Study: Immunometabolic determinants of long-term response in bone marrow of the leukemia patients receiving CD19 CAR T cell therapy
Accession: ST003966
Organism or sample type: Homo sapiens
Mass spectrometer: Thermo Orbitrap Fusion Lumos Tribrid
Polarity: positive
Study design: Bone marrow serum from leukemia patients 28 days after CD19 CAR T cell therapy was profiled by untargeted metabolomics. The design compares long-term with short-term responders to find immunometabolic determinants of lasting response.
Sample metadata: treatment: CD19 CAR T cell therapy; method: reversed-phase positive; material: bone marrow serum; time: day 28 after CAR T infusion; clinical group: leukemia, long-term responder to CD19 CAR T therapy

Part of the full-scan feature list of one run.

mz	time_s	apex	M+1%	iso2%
1252.0877	58	9.6e5	-	-
719.8992	58	9.4e5	-	-
1088.7924	58	9.3e5	-	-
1024.8617	58	9.1e5	-	-
908.3296	58	7.9e5	-	-
723.8579	58	7.7e5	-	-
753.8919	58	7.5e5	-	-
1184.4328	58	6.9e5	-	-
472.9022	58	6.8e5	-	-
116.0706	59	5.6e6	-	-
133.0971	59	5.5e6	-	-
516.9982	59	3.3e6	-	-
1077.2949	59	2.9e6	-	-
217.1048	59	2.6e6	-	-
1070.7873	59	2.5e6	-	-
652.9731	59	2.4e6	-	-
599.0015	59	2.3e6	-	-
1314.7487	59	2.3e6	-	-
802.9636	59	2.1e6	-	-
922.8818	59	1.8e6	-	-
1288.7423	59	1.7e6	-	-
532.8952	59	1.7e6	-	-
115.0866	59	1.7e6	-	-
711.9121	59	1.7e6	-	-
1065.7960	59	1.5e6	-	-
1088.1250	59	1.5e6	-	-
609.9308	59	1.5e6	-	-
870.9505	59	1.4e6	-	-
1119.2756	59	1.3e6	-	-
1156.1126	59	1.2e6	-	-
1156.4461	59	1.1e6	-	-
575.9372	59	1.0e6	-	-
261.1310	59	9.8e5	-	-
927.8180	59	8.2e5	-	-
1008.1243	59	8.1e5	-	-
882.3813	59	8.0e5	-	-
862.8819	59	7.8e5	-	-
746.4068	59	7.7e5	-	-
635.3779	59	5.6e6	-	-
975.3144	59	5.2e6	122	-
